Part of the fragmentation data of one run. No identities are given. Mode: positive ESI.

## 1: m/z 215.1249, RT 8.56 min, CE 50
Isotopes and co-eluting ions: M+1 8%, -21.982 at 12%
52.3854: 59
62.4250: 57
76.4938: 56
126.7948: 59
130.4477: 54
159.3700: 54
175.6383: 61
188.7946: 57
215.1258: 100

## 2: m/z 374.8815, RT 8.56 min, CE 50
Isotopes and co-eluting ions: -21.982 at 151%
50.2660: 52
90.9766: 100
175.8936: 57
193.3986: 54
207.9727: 63
226.7260: 60

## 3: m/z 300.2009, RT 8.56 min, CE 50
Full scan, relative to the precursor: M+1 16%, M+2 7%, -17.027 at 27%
122.1401: 93
168.2737: 100
181.4563: 97
189.8802: 92

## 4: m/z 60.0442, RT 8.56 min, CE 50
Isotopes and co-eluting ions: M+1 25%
42.0337: 3
43.0178: 33
60.0443: 100

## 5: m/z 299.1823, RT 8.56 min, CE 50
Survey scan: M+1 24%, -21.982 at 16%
94.9827: 80
94.9961: 84
148.8289: 70
299.1835: 100

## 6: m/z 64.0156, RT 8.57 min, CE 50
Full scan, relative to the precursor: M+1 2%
41.0734: 85
41.9128: 84
44.9402: 90
46.3737: 83
49.5708: 82
55.8021: 100
64.0158: 97

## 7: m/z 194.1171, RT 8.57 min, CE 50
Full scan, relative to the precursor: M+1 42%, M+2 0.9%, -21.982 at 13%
58.0650: 34
107.0487: 23
135.0440: 100
194.1172: 50

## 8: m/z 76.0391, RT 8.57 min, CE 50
41.8820: 67
76.0391: 100

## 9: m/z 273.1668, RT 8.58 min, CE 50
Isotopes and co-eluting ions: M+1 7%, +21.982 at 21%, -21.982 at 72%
50.3740: 45
56.5425: 47
70.3323: 41
71.1926: 41
75.2618: 42
180.0824: 46
262.0331: 47
273.1682: 100

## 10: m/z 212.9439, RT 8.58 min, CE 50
56.0338: 94
170.9135: 91
171.1257: 100
182.1414: 80

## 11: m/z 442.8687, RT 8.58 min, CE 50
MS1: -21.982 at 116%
90.9771: 100
95.7188: 58
123.3034: 58
266.4622: 68
341.4959: 67

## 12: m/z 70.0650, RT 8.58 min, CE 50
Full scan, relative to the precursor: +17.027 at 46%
47.3373: 19
70.0651: 100

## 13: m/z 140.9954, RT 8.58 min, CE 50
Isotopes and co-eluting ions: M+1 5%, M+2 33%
40.5219: 35
55.5599: 37
58.9327: 51
62.2562: 38
64.4283: 37
72.3765: 37
86.6461: 39
117.9701: 100

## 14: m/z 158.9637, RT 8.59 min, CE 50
71.9539: 56
72.0806: 100
135.0285: 48
143.8599: 53

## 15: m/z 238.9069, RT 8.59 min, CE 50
59.3272: 24
89.0597: 100
90.6017: 25
125.6971: 26
146.4909: 23
165.1930: 27
167.6819: 25
222.1458: 23
223.3761: 26

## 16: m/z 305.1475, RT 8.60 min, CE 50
58.0651: 49
91.0539: 100
92.0576: 54
118.1556: 15

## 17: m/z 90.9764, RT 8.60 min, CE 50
50.2665: 92
51.2985: 94
53.8641: 100
64.7667: 89

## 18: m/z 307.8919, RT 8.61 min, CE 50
54.5036: 47
82.7802: 62
90.9765: 100
104.0615: 45
153.6888: 52
239.4629: 46

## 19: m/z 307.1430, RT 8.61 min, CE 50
53.6639: 46
81.2307: 47
90.9767: 100
105.6460: 56
164.9278: 54
216.2583: 50

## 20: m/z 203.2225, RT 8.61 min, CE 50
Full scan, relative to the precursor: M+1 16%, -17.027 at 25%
148.7385: 100

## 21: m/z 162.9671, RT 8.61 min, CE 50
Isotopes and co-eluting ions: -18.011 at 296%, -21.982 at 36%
57.3539: 94
82.0611: 98
82.1952: 100
115.5149: 97
152.7107: 97

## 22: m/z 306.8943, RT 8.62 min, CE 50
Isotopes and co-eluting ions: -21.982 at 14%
82.6949: 74
90.7170: 83
96.3561: 100

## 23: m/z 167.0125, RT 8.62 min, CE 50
40.8280: 58
49.4613: 55
84.9596: 100
87.3241: 53
88.6354: 54
115.5759: 55
162.8542: 68

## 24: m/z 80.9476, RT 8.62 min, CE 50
55.6894: 100
79.2650: 86

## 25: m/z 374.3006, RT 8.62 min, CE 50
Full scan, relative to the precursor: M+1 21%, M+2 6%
51.7575: 95
62.8280: 100

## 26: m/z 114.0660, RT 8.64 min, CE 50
43.0177: 12
44.0494: 80
58.0650: 17
72.0808: 38
114.0659: 100

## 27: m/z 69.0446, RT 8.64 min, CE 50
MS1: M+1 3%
66.2620: 10
69.0446: 100

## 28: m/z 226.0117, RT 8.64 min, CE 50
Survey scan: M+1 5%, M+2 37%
202.1101: 100

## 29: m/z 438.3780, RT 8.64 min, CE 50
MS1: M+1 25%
67.2824: 89
78.2512: 97
89.0597: 98
108.6475: 98
110.1176: 91
143.5390: 88
144.5794: 86
204.7177: 100
239.3841: 97
306.5315: 79

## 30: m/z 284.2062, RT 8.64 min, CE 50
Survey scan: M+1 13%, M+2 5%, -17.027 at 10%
65.0460: 94
70.2638: 87
179.8790: 92
231.3313: 98
264.7736: 92
265.5729: 100

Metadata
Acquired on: Thermo Orbitrap Exploris 240
This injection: run type: blank
Dataset: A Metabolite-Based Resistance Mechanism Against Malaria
